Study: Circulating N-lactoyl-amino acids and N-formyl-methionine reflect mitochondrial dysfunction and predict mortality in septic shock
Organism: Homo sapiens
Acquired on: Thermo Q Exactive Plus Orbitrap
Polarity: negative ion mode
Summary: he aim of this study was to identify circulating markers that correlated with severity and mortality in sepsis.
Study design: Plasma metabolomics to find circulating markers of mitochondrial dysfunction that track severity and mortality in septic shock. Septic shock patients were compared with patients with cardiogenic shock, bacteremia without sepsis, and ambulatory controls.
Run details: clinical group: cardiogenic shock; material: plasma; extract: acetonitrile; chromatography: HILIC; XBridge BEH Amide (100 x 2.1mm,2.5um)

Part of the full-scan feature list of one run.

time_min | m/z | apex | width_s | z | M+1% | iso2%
9.24 | 294.994 | 8.0e4 | 45 | - | - | -
9.24 | 543.968 | 6.8e4 | 52 | - | - | -
9.24 | 485.936 | 5.0e4 | 72 | - | - | -
9.26 | 343.967 | 4.2e4 | 25 | - | - | -
9.28 | 193.024 | 1.0e5 | 66 | - | - | -
9.35 | 344.013 | 5.2e4 | 20 | - | - | -
9.37 | 74.025 | 6.7e4 | 17 | - | - | -
9.56 | 91.030 | 1.7e5 | 30 | - | - | -
9.56 | 191.030 | 3.0e4 | 9 | - | - | -
9.67 | 91.030 | 1.7e5 | 21 | - | - | -
9.78 | 191.011 | 3.0e4 | 38 | - | - | -
9.78 | 172.950 | 2.5e4 | 38 | - | - | -
9.83 | 74.025 | 6.4e4 | 38 | - | - | -
9.85 | 343.002 | 3.1e4 | 9 | - | - | -
9.98 | 344.004 | 5.8e4 | 53 | - | - | -
10.09 | 91.030 | 1.6e5 | 20 | - | - | -
10.18 | 172.966 | 2.7e4 | 33 | - | - | -
10.22 | 172.951 | 2.6e4 | 33 | - | - | -
10.29 | 172.951 | 3.0e4 | 30 | - | - | -
10.31 | 146.966 | 2.4e4 | 98 | - | - | -
10.36 | 122.025 | 8.9e4 | 56 | - | - | -
10.36 | 74.025 | 5.8e4 | 21 | - | - | -
10.64 | 91.030 | 1.5e5 | 36 | - | - | -
10.64 | 364.961 | 6.5e4 | 194 | - | - | -
10.66 | 247.990 | 5.8e4 | 183 | - | - | -
10.80 | 172.951 | 2.5e4 | 29 | - | - | -
11.02 | 172.950 | 2.6e4 | 15 | - | - | -
11.04 | 172.951 | 2.6e4 | 46 | - | - | -
11.06 | 172.966 | 2.6e4 | 66 | - | - | -
11.08 | 74.025 | 5.5e4 | 9 | - | - | -
11.19 | 91.030 | 1.3e5 | 45 | - | - | -
11.24 | 74.025 | 5.7e4 | 26 | - | - | -
11.26 | 380.935 | 3.4e4 | 201 | - | - | -
11.28 | 122.025 | 9.2e4 | 21 | - | - | -
11.28 | 90.028 | 3.8e4 | 491 | - | - | -
11.37 | 298.932 | 6.6e4 | 214 | - | - | -
11.39 | 78.959 | 3.5e5 | 333 | - | - | -
11.39 | 282.958 | 1.3e5 | 262 | - | - | -
11.41 | 278.932 | 4.0e4 | 203 | - | - | -
11.41 | 200.955 | 3.0e4 | 254 | - | - | -
11.43 | 178.973 | 3.9e5 | 291 | - | - | -
11.43 | 260.976 | 1.4e5 | 272 | - | - | -
11.43 | 256.951 | 4.3e4 | 203 | - | - | -
11.43 | 360.935 | 3.1e4 | 193 | - | - | -
11.52 | 194.947 | 5.2e4 | 213 | - | - | -
11.57 | 387.027 | 4.0e4 | 214 | - | - | -
11.70 | 74.025 | 5.9e4 | 8 | - | - | -
11.77 | 116.973 | 5.0e4 | 9 | - | - | -
11.85 | 74.025 | 4.9e4 | 17 | - | - | -
11.85 | 246.950 | 3.6e4 | 171 | - | - | -
11.85 | 172.951 | 2.9e4 | 33 | - | - | -
11.92 | 216.929 | 7.1e4 | 178 | - | - | -
12.01 | 172.950 | 2.7e4 | 26 | - | - | -
12.01 | 191.011 | 2.6e4 | 37 | - | - | -
12.03 | 105.047 | 3.8e4 | 452 | - | - | -
12.10 | 91.030 | 1.2e5 | 19 | - | - | -
12.14 | 172.966 | 2.7e4 | 32 | - | - | -
12.14 | 176.936 | 2.7e4 | 170 | - | - | -
12.18 | 174.947 | 2.4e5 | 295 | - | - | -
12.21 | 74.025 | 5.2e4 | 15 | - | - | -
12.23 | 194.897 | 2.8e4 | 26 | - | - | -
12.34 | 234.914 | 4.3e4 | 115 | - | - | -
12.34 | 172.965 | 2.4e4 | 29 | - | - | -
12.38 | 191.013 | 2.6e4 | 11 | - | - | -
12.45 | 252.925 | 6.7e4 | 200 | - | - | -
12.54 | 172.951 | 2.7e4 | 29 | - | - | -
12.56 | 91.030 | 1.1e5 | 7 | - | - | -
12.62 | 91.030 | 1.1e5 | 11 | - | - | -
12.62 | 74.025 | 4.8e4 | 33 | - | - | -
12.65 | 116.924 | 2.5e4 | 33 | - | - | -
12.69 | 194.897 | 4.9e4 | 30 | - | - | -
12.89 | 91.030 | 1.0e5 | 13 | - | - | -
12.89 | 116.924 | 3.2e4 | 55 | - | - | -
12.89 | 172.951 | 2.6e4 | 44 | - | - | -
12.91 | 194.817 | 2.5e4 | 15 | - | - | -
12.93 | 74.025 | 4.8e4 | 7 | - | - | -
13.04 | 117.929 | 5.5e5 | 53 | - | - | -
13.13 | 74.025 | 5.1e4 | 9 | - | - | -
13.35 | 135.030 | 4.7e4 | 11 | - | - | -
13.39 | 290.894 | 3.4e4 | 79 | - | - | -
13.44 | 91.030 | 1.2e5 | 33 | - | - | -
13.44 | 197.903 | 5.3e4 | 112 | - | - | -
13.46 | 134.895 | 6.7e4 | 105 | - | - | -
13.46 | 195.909 | 4.4e4 | 42 | - | - | -
13.46 | 116.925 | 3.8e4 | 42 | - | - | -
13.48 | 194.897 | 7.3e4 | 61 | - | - | -
13.48 | 176.895 | 4.7e4 | 105 | - | - | -
13.50 | 255.881 | 6.7e4 | 117 | - | - | -
13.50 | 74.025 | 5.5e4 | 45 | - | - | -
13.50 | 351.869 | 3.3e4 | 58 | - | - | -
13.50 | 144.916 | 3.0e4 | 125 | - | - | -
13.52 | 143.916 | 2.5e5 | 129 | - | - | -
13.52 | 194.913 | 5.2e4 | 48 | - | - | -
13.52 | 135.030 | 4.8e4 | 100 | - | - | -
13.52 | 116.932 | 3.7e4 | 38 | - | - | -
13.52 | 194.918 | 2.4e4 | 97 | - | - | -
13.55 | 99.926 | 1.3e5 | 120 | - | - | -
13.55 | 172.951 | 2.9e4 | 58 | - | - | -
13.57 | 195.914 | 4.7e4 | 66 | - | - | -
13.57 | 194.995 | 3.6e4 | 83 | - | - | -
